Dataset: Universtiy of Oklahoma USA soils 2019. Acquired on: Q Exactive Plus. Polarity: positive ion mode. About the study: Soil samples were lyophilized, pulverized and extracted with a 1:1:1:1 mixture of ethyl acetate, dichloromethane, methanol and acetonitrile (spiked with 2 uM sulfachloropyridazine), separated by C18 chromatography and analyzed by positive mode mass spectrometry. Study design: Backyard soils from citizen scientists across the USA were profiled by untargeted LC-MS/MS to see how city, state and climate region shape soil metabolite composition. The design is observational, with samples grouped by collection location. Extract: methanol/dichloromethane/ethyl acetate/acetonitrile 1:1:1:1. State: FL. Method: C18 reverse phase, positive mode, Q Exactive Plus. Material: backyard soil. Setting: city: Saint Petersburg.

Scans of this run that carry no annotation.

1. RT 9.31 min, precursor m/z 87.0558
(59.0611,15) / (70.0657,100) / (87.0558,22)

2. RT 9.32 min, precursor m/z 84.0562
(56.0502,68) / (57.0535,100) / (84.0561,88)

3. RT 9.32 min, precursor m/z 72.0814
(55.0186,2) / (55.0550,34) / (56.0502,2) / (57.0580,10) / (72.0813,100)

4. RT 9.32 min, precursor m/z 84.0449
(56.0502,51) / (57.0475,10) / (57.0535,75) / (84.0449,100)

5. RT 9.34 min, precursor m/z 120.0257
(71.0384,58) / (93.0451,73) / (102.0917,100)

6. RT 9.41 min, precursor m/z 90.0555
(72.0449,7) / (72.0813,100) / (73.0533,5) / (90.0556,37)

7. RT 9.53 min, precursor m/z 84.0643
(56.0502,56) / (57.0535,100) / (84.0642,63)

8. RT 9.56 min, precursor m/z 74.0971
(56.0502,30) / (57.0343,2) / (57.0706,3) / (74.0970,100)

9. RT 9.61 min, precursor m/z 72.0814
(54.0345,2) / (55.0186,4) / (55.0550,30) / (56.0502,2) / (57.0580,13) / (72.0813,100)

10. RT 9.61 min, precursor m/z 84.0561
(56.0502,56) / (57.0535,100) / (84.0562,61)

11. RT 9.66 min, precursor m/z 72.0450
(54.0344,10) / (55.0185,11) / (55.0550,100) / (56.0503,8) / (57.0580,33) / (72.0449,87)

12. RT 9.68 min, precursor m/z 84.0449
(56.0502,54) / (57.0535,100) / (84.0449,73)

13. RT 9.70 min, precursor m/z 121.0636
(81.0452,100) / (121.0636,69)

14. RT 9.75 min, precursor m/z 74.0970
(56.0502,39) / (57.0343,3) / (57.0706,3) / (74.0970,100)

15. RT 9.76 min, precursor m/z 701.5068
(95.0855,3) / (246.1102,2) / (302.1732,3) / (319.1253,2) / (320.1828,9) / (347.1937,3) / (375.1892,18) / (376.1714,11) / (431.2516,9) / (459.3185,21) / (460.3041,3) / (487.3128,3) / (589.3845,4) / (701.5067,100)

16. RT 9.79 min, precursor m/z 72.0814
(53.0393,1) / (54.0345,2) / (55.0186,3) / (55.0550,28) / (56.0503,3) / (57.0580,10) / (72.0813,100)

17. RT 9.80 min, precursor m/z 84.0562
(56.0502,57) / (57.0536,100) / (84.0563,65)

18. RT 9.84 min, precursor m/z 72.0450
(53.0393,6) / (54.0346,8) / (55.0185,13) / (55.0549,100) / (56.0501,8) / (57.0580,37) / (70.0658,5) / (72.0449,74)

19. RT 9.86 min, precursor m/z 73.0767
(56.0502,62) / (71.3760,3) / (73.0765,100)

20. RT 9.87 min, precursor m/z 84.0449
(56.0502,56) / (57.0535,100) / (84.0449,66)

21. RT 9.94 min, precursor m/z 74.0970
(56.0502,58) / (57.0341,4) / (57.0706,3) / (74.0969,100)

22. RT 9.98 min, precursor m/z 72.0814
(53.0393,2) / (54.0345,2) / (55.0186,3) / (55.0549,26) / (56.0503,2) / (57.0580,10) / (72.0813,100)

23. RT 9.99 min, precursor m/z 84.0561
(56.0502,48) / (57.0535,100) / (84.0562,53)

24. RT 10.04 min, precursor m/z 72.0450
(53.0393,5) / (54.0346,4) / (55.0186,13) / (55.0549,100) / (56.0501,5) / (57.0580,36) / (70.0656,5) / (72.0450,46)

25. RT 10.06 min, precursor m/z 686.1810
(73.0473,30) / (91.0577,72) / (114.0736,26) / (223.0632,46) / (225.0425,100) / (266.9992,18) / (268.9773,18) / (283.0300,23) / (285.0089,42) / (297.0831,20) / (299.0609,90) / (355.0689,87) / (371.1009,36) / (429.0862,22)

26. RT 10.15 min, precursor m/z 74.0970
(56.0502,64) / (57.0342,5) / (57.0706,3) / (74.0970,100)

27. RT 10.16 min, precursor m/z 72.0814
(54.0345,1) / (55.0186,3) / (55.0549,26) / (56.0502,2) / (57.0580,11) / (70.0656,1) / (72.0813,100)

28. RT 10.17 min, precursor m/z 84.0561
(56.0502,54) / (57.0535,100) / (67.0548,5) / (84.0562,65)

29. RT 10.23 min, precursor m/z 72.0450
(53.0393,4) / (54.0345,4) / (55.0186,13) / (55.0550,100) / (56.0503,8) / (57.0580,42) / (70.0657,6) / (72.0450,41)

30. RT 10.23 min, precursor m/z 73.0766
(56.0502,59) / (73.0766,100)

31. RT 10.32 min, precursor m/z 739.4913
(85.0765,6) / (99.0916,4) / (121.9472,5) / (205.9791,5) / (225.8084,5) / (264.1586,8) / (308.1482,31) / (463.3005,32) / (575.4273,100)

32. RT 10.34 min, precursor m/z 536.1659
(73.0474,21) / (91.0577,37) / (114.0734,11) / (149.0447,16) / (167.0553,37) / (225.0429,11) / (266.9992,12) / (281.0514,11) / (283.0299,19) / (299.0608,100) / (344.9756,20) / (359.0265,8) / (415.0363,15) / (503.1076,10)

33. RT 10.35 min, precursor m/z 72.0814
(55.0185,4) / (55.0549,27) / (56.0501,2) / (57.0580,11) / (70.0657,1) / (72.0813,100)

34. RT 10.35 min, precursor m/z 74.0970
(56.0502,55) / (57.0343,4) / (74.0969,100)

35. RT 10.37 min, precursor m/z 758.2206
(73.0473,53) / (91.0577,100) / (114.0734,33) / (149.0447,29) / (167.0552,47) / (225.0426,33) / (239.0945,25) / (283.0296,17) / (299.0610,99) / (344.9756,20) / (355.0692,16) / (359.0276,29) / (415.0353,17) / (429.0877,18)

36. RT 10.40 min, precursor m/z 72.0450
(54.0345,5) / (55.0186,19) / (55.0550,100) / (56.0503,7) / (57.0580,39) / (70.0657,6) / (72.0450,50)

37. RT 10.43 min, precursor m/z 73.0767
(56.0502,63) / (69.4932,5) / (69.4975,9) / (73.0766,100)

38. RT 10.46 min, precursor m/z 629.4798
(57.0705,28) / (94.9153,4) / (170.0374,7) / (174.0306,5) / (184.0519,4) / (226.0984,5) / (250.0628,62) / (282.1601,5) / (306.1241,44) / (362.1885,42) / (418.2498,92) / (474.3134,96) / (530.3751,74) / (586.4370,100)

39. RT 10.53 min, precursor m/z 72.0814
(53.0393,1) / (55.0186,5) / (55.0550,29) / (56.0502,2) / (57.0580,10) / (72.0813,100)

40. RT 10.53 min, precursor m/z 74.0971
(56.0502,44) / (57.0342,4) / (57.0705,2) / (74.0970,100)

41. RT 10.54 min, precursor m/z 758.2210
(73.0473,36) / (91.0578,72) / (114.0737,25) / (149.0446,24) / (167.0554,43) / (225.0427,29) / (239.0947,24) / (281.0503,15) / (299.0610,100) / (344.9755,17) / (355.0701,20) / (359.0283,28) / (415.0368,13) / (429.0883,19)

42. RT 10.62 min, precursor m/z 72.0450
(53.0393,4) / (55.0186,15) / (55.0550,100) / (56.0501,6) / (57.0580,41) / (70.0658,7) / (72.0450,39)

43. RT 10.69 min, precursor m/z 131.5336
(86.0968,100)

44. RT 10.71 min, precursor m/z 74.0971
(56.0502,35) / (57.0342,3) / (74.0970,100)

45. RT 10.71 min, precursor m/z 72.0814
(55.0186,5) / (55.0550,25) / (56.0503,2) / (57.0580,11) / (70.0657,1) / (72.0814,100)

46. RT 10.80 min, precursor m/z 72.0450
(55.0186,21) / (55.0550,100) / (56.0502,8) / (57.0580,44) / (70.0657,4) / (72.0450,43)

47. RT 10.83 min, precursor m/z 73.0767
(56.0502,69) / (73.0766,100)

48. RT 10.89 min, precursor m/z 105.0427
(55.0185,27) / (64.0189,100) / (105.0450,57)

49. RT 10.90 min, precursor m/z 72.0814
(55.0186,4) / (55.0550,27) / (56.0502,2) / (57.0580,11) / (72.0813,100)

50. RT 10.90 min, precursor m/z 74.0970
(56.0502,39) / (57.0343,3) / (74.0970,100)

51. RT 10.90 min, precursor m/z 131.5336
(86.0968,100) / (91.0299,5)

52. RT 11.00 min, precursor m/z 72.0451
(53.0393,4) / (54.0345,5) / (55.0186,23) / (55.0550,100) / (56.0502,6) / (57.0580,37) / (72.0450,50)

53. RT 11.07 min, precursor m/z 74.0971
(56.0502,35) / (57.0343,2) / (74.0970,100)

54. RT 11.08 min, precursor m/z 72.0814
(53.0393,1) / (55.0186,6) / (55.0550,26) / (56.0502,2) / (57.0580,11) / (70.0658,1) / (72.0814,100)

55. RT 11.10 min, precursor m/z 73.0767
(56.0502,79) / (73.0766,100)

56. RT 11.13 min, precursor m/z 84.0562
(56.0502,67) / (57.0536,100) / (67.0296,6) / (67.0548,7) / (84.0562,93)

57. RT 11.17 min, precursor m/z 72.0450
(53.0394,4) / (55.0186,22) / (55.0550,100) / (56.0502,7) / (57.0580,38) / (72.0450,35)

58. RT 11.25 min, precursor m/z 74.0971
(56.0502,30) / (57.0343,2) / (74.0970,100)

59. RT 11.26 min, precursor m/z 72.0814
(55.0186,6) / (55.0550,27) / (56.0502,2) / (57.0580,11) / (70.0658,1) / (72.0813,100)

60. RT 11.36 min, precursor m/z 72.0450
(53.0393,5) / (55.0186,22) / (55.0550,100) / (56.0502,7) / (57.0580,44) / (70.0659,6) / (72.0450,36)

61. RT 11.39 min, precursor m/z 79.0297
(52.0189,100) / (79.0296,11)

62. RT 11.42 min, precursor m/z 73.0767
(56.0502,76) / (73.0765,100)

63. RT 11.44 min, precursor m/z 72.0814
(53.0394,1) / (54.0346,1) / (55.0186,8) / (55.0550,27) / (56.0502,3) / (57.0580,12) / (70.0658,1) / (72.0813,100)

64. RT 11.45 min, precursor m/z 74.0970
(56.0502,35) / (57.0341,2) / (74.0970,100)

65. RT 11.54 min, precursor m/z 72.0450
(55.0185,24) / (55.0549,100) / (56.0502,6) / (57.0580,42) / (70.0657,5) / (72.0449,38)

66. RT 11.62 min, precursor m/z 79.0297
(52.0189,100) / (79.0295,13)

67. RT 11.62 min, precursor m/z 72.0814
(55.0186,7) / (55.0549,26) / (56.0502,2) / (57.0580,12) / (70.0657,2) / (72.0813,100)

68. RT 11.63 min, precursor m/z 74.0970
(56.0502,32) / (57.0342,2) / (74.0969,100)

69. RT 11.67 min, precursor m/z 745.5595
(85.1015,2) / (409.1827,16) / (480.3193,2) / (498.7037,2) / (521.3086,19) / (633.4310,8) / (727.6709,3) / (745.5565,100)

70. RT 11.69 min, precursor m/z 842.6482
(81.0819,2) / (177.8811,2) / (212.8642,3) / (281.1019,3) / (303.3548,3) / (376.1377,4) / (394.1458,6) / (432.4537,3) / (488.2642,17) / (506.2726,29) / (608.3817,3) / (618.3965,24) / (730.5182,12) / (842.6459,100)

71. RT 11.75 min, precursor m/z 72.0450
(55.0186,25) / (55.0549,100) / (56.0502,6) / (57.0580,39) / (70.0657,4) / (72.0449,41)

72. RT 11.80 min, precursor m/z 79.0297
(52.0189,100) / (79.0296,15)

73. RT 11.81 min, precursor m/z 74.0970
(56.0502,30) / (57.0342,2) / (74.0970,100)

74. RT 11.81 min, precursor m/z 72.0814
(55.0186,7) / (55.0550,27) / (56.0501,2) / (57.0580,11) / (70.0658,1) / (72.0813,100)

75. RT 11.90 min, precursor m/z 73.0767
(56.0502,88) / (73.0765,100)

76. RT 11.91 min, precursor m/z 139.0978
(55.0549,14) / (56.0503,20) / (70.0658,16) / (72.0812,12) / (81.0451,14) / (96.0811,16) / (97.0764,41) / (98.0478,10) / (98.0715,21) / (98.0965,11) / (112.0870,18) / (122.0715,61) / (122.0965,11) / (139.0976,100)

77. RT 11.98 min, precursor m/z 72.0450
(55.0186,17) / (55.0550,100) / (56.0502,8) / (57.0580,40) / (70.0656,5) / (70.1292,4) / (72.0449,37)

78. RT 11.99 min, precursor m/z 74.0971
(56.0502,17) / (57.0342,1) / (57.0706,1) / (74.0970,100)

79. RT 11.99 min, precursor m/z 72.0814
(55.0186,4) / (55.0550,29) / (56.0501,2) / (57.0580,11) / (70.0657,2) / (72.0813,100)

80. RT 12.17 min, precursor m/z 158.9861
(55.9351,8) / (76.9334,36) / (84.9601,100) / (94.9439,11) / (100.0247,13) / (102.9705,15) / (110.0088,10) / (117.9596,65) / (125.9862,10) / (128.0193,56) / (135.9701,15) / (136.0080,9) / (151.0351,21) / (158.9859,14)

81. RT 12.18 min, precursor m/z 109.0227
(70.9422,5) / (74.9980,5) / (77.0016,13) / (86.0068,100) / (95.0120,9) / (98.0137,14) / (109.0225,5)

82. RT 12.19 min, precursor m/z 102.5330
(56.9655,100) / (70.0131,12) / (71.0018,6) / (79.0184,32) / (88.0235,20)

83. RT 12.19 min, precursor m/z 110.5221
(72.9376,8) / (77.9992,14) / (87.0044,100) / (88.0045,16) / (96.0096,10) / (97.0098,8) / (99.0137,5)

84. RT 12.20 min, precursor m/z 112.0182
(70.9422,6) / (77.0134,7) / (79.9971,8) / (88.0046,12) / (89.0023,100) / (97.0098,6) / (98.0076,60)

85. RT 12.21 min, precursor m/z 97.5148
(56.9655,100)

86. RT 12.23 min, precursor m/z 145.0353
(62.9297,48) / (103.9558,14) / (121.9662,100) / (122.0193,28)

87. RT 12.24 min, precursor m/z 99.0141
(55.0550,4) / (56.9655,100) / (57.0455,10) / (73.9633,4) / (79.0550,8)

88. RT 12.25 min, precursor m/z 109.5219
(72.9376,6) / (77.9992,14) / (86.0068,4) / (87.0044,100) / (96.0096,13)

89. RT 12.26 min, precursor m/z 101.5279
(56.9655,100) / (70.0131,21) / (79.0183,49) / (88.0235,11)

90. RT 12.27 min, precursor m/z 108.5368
(70.9424,5) / (77.0015,11) / (86.0068,100) / (95.0120,13)

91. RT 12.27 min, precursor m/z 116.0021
(56.9655,48) / (67.9355,29) / (70.0657,100) / (72.9377,4) / (74.9382,29) / (88.0761,4) / (92.9487,12)
